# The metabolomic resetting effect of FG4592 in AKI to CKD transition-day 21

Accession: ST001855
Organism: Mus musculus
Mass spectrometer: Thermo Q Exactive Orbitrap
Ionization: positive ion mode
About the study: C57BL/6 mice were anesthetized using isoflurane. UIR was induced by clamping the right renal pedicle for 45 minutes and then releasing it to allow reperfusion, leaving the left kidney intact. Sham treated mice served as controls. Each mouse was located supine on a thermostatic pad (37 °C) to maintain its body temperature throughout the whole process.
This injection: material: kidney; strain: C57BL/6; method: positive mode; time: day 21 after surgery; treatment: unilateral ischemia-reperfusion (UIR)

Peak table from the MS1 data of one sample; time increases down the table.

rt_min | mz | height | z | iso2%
12.53 | 183.1 | 3.0e5 | - | -
12.53 | 299.2 | 2.7e5 | - | -
12.53 | 162.1 | 2.6e5 | - | -
12.53 | 125.1 | 2.6e5 | - | -
12.53 | 301.2 | 2.5e5 | - | -
12.53 | 146.1 | 2.4e5 | - | -
12.53 | 179.1 | 2.4e5 | - | -
12.53 | 173.1 | 2.0e5 | - | -
12.55 | 166.1 | 1.7e6 | - | -
12.55 | 135.1 | 8.7e5 | - | -
12.55 | 277.2 | 6.6e5 | - | -
12.55 | 223.1 | 4.9e5 | - | -
12.55 | 235.1 | 3.6e5 | - | -
12.55 | 187.1 | 3.4e5 | - | -
12.55 | 185.1 | 3.1e5 | - | -
12.55 | 337.3 | 3.0e5 | - | -
12.55 | 139.1 | 2.4e5 | - | -
12.55 | 211.1 | 2.2e5 | - | -
12.58 | 181.0 | 1.6e6 | - | -
12.58 | 260.2 | 5.9e5 | - | -
12.58 | 141.1 | 5.4e5 | - | -
12.58 | 283.2 | 4.2e5 | - | -
12.58 | 337.2 | 3.0e5 | - | -
12.58 | 781.5 | 2.8e5 | - | -
12.61 | 583.5 | 2.6e6 | 1 | -
12.61 | 137.0 | 2.0e6 | - | -
12.61 | 310.3 | 1.5e6 | - | -
12.61 | 193.2 | 1.1e6 | - | -
12.61 | 215.3 | 9.6e5 | - | -
12.61 | 387.4 | 8.6e5 | - | -
12.61 | 582.6 | 5.0e5 | - | -
12.61 | 143.0 | 4.6e5 | - | -
12.61 | 158.1 | 4.1e5 | - | -
12.61 | 263.2 | 2.9e5 | - | -
12.61 | 142.1 | 2.6e5 | - | -
12.61 | 202.0 | 2.6e5 | - | -
12.63 | 339.2 | 3.8e6 | - | -
12.63 | 250.2 | 3.7e6 | 1 | -
12.63 | 116.1 | 2.2e6 | - | -
12.63 | 286.3 | 2.1e6 | 1 | -
12.63 | 269.1 | 1.7e6 | - | -
12.63 | 84.0 | 1.6e6 | - | -
12.63 | 546.3 | 1.6e6 | 1 | -
12.63 | 142.0 | 1.5e6 | 1 | -
12.63 | 159.0 | 1.3e6 | - | -
12.63 | 211.2 | 1.3e6 | 1 | -
12.63 | 175.1 | 1.1e6 | - | -
12.63 | 339.2 | 7.4e5 | - | -
12.63 | 758.6 | 5.8e5 | - | -
12.63 | 229.2 | 5.6e5 | - | -
12.63 | 427.3 | 3.8e5 | - | -
12.63 | 174.1 | 3.3e5 | - | -
12.63 | 348.3 | 3.0e5 | - | -
12.63 | 236.2 | 2.6e5 | - | -
12.66 | 526.3 | 3.3e6 | 1 | -
12.66 | 192.1 | 1.6e6 | - | -
12.66 | 242.3 | 7.7e5 | - | -
12.66 | 163.1 | 6.0e5 | - | -
12.66 | 146.1 | 5.2e5 | - | -
12.66 | 107.1 | 4.5e5 | - | -
12.66 | 522.3 | 4.0e5 | - | -
12.66 | 129.1 | 3.8e5 | - | -
12.66 | 206.1 | 3.0e5 | - | -
12.66 | 169.1 | 2.7e5 | - | -
12.66 | 237.2 | 2.6e5 | - | -
12.66 | 281.2 | 2.2e5 | - | -
12.66 | 99.1 | 2.1e5 | - | -
12.68 | 228.3 | 1.6e6 | - | -
12.68 | 156.1 | 1.4e6 | - | -
12.68 | 223.1 | 1.3e6 | - | -
12.68 | 583.3 | 9.8e5 | 1 | -
12.68 | 653.3 | 8.7e5 | - | -
12.68 | 141.1 | 5.4e5 | - | -
12.68 | 129.1 | 3.1e5 | - | -
12.68 | 249.1 | 3.0e5 | - | -
12.68 | 573.4 | 2.6e5 | - | -
12.68 | 83.1 | 2.1e5 | - | -
12.71 | 470.3 | 3.9e6 | 1 | -
12.71 | 118.1 | 3.5e6 | 1 | -
12.71 | 132.1 | 2.7e6 | 1 | -
12.71 | 601.4 | 2.3e6 | - | -
12.71 | 405.3 | 2.0e6 | 1 | -
12.71 | 297.2 | 2.0e6 | - | -
12.71 | 253.2 | 1.9e6 | - | -
12.71 | 791.4 | 1.5e6 | - | -
12.71 | 295.2 | 1.4e6 | - | -
12.71 | 524.4 | 1.2e6 | - | -
12.71 | 989.4 | 7.7e5 | - | -
12.71 | 111.0 | 7.6e5 | - | -
12.71 | 887.4 | 7.4e5 | 1 | -
12.71 | 813.7 | 6.9e5 | 1 | -
12.71 | 338.3 | 6.5e5 | 1 | -
12.71 | 329.2 | 6.1e5 | - | -
12.71 | 199.2 | 4.9e5 | - | -
12.71 | 255.1 | 4.2e5 | - | -
12.71 | 508.4 | 4.2e5 | - | -
12.71 | 327.2 | 3.8e5 | - | -
12.71 | 356.4 | 3.8e5 | - | -
12.71 | 309.1 | 3.6e5 | - | -
12.71 | 468.3 | 3.2e5 | - | -
12.71 | 482.4 | 3.1e5 | - | -
12.71 | 146.1 | 2.8e5 | - | -
12.71 | 221.1 | 2.5e5 | - | -
12.71 | 159.1 | 2.4e5 | - | -
12.71 | 168.1 | 2.0e5 | - | -
12.73 | 278.2 | 2.0e6 | - | -
12.73 | 137.0 | 1.8e6 | - | -
12.73 | 296.2 | 1.6e6 | - | -
12.73 | 302.3 | 1.2e6 | - | -
12.73 | 391.3 | 8.7e5 | - | -
12.73 | 107.1 | 4.8e5 | - | -
12.73 | 195.1 | 3.7e5 | - | -
12.73 | 152.1 | 2.4e5 | - | -
12.75 | 268.3 | 3.1e6 | 1 | -
12.75 | 258.3 | 1.8e6 | - | -
12.75 | 296.2 | 1.3e6 | - | -
12.75 | 181.1 | 1.0e6 | - | -
12.75 | 90.5 | 7.7e5 | - | -
12.75 | 300.2 | 6.8e5 | - | -
12.75 | 317.2 | 6.4e5 | - | -
12.75 | 272.3 | 5.6e5 | - | -
12.75 | 146.1 | 4.8e5 | - | -
12.75 | 163.0 | 4.2e5 | - | -
12.75 | 341.3 | 3.5e5 | - | -
12.75 | 167.1 | 2.9e5 | - | -
12.75 | 180.1 | 2.3e5 | - | -
12.78 | 330.3 | 1.1e6 | - | -
12.78 | 140.1 | 5.5e5 | - | -
12.78 | 141.1 | 5.4e5 | - | -
12.78 | 111.1 | 4.8e5 | - | -
12.81 | 324.2 | 2.4e6 | - | -
12.81 | 811.4 | 1.9e6 | 1 | -
12.81 | 665.3 | 1.7e6 | - | -
12.81 | 156.1 | 1.6e6 | - | -
12.81 | 127.1 | 9.8e5 | - | -
12.81 | 109.1 | 9.7e5 | 1 | -
12.81 | 435.4 | 8.7e5 | - | -
12.81 | 453.3 | 8.6e5 | 1 | -
12.81 | 407.3 | 5.5e5 | - | -
12.81 | 254.2 | 5.3e5 | - | -
12.81 | 544.3 | 3.4e5 | - | -
12.81 | 185.1 | 2.5e5 | - | -
12.81 | 130.5 | 2.1e5 | - | -
12.81 | 160.1 | 2.1e5 | - | -
12.83 | 522.4 | 3.8e6 | 1 | -
12.83 | 205.1 | 2.0e6 | - | -
12.83 | 90.5 | 8.9e5 | - | -
12.83 | 150.1 | 5.9e5 | - | -
12.83 | 223.1 | 5.3e5 | - | -
12.83 | 506.4 | 4.3e5 | - | -
12.83 | 138.1 | 3.6e5 | - | -
12.83 | 141.0 | 3.6e5 | - | -
12.83 | 462.3 | 3.3e5 | - | -
12.83 | 316.7 | 2.7e5 | - | -
12.83 | 193.1 | 2.0e5 | - | -
12.86 | 101.1 | 1.9e6 | - | -
12.86 | 310.3 | 1.8e6 | 1 | -
12.86 | 317.7 | 1.1e6 | - | -
12.86 | 326.2 | 1.0e6 | - | -
12.86 | 534.3 | 5.8e5 | - | -
12.86 | 270.3 | 5.1e5 | - | -
12.86 | 98.1 | 2.8e5 | - | -
12.86 | 296.6 | 2.7e5 | - | -
12.86 | 183.1 | 2.7e5 | - | -
12.86 | 186.1 | 2.4e5 | - | -
12.86 | 524.8 | 2.4e5 | - | -
12.86 | 134.1 | 2.2e5 | - | -
12.86 | 573.5 | 2.2e5 | - | -
12.88 | 464.3 | 1.2e6 | 1 | -
12.88 | 330.3 | 9.6e5 | - | -
12.88 | 478.2 | 7.3e5 | - | -
12.88 | 120.1 | 5.5e5 | - | -
12.88 | 318.7 | 5.1e5 | - | -
12.88 | 991.7 | 4.7e5 | 1 | -
12.88 | 187.1 | 3.0e5 | - | -
12.88 | 92.6 | 2.2e5 | - | -
12.88 | 469.3 | 2.0e5 | - | -
12.91 | 286.3 | 2.9e6 | - | -
12.91 | 205.1 | 1.9e6 | - | -
12.91 | 601.3 | 8.5e5 | 1 | -
12.91 | 199.2 | 8.1e5 | 1 | -
12.91 | 255.2 | 7.4e5 | - | -
12.91 | 226.1 | 4.8e5 | - | -
12.91 | 129.1 | 4.6e5 | - | -
12.91 | 200.0 | 4.3e5 | - | -
12.91 | 307.1 | 3.3e5 | - | -
12.91 | 440.3 | 2.9e5 | - | -
12.91 | 137.1 | 2.4e5 | - | -
12.91 | 306.7 | 2.2e5 | - | -
12.91 | 118.0 | 2.2e5 | - | -
12.93 | 412.3 | 3.5e6 | - | -
12.93 | 434.4 | 2.8e6 | - | -
12.93 | 132.1 | 2.6e6 | - | -
12.93 | 166.1 | 1.9e6 | 1 | -
12.93 | 137.0 | 1.6e6 | - | -
12.93 | 120.1 | 1.2e6 | - | -
12.93 | 114.1 | 1.1e6 | - | -
12.93 | 456.4 | 8.4e5 | - | -
12.93 | 306.2 | 7.8e5 | - | -
12.93 | 360.3 | 6.1e5 | - | -
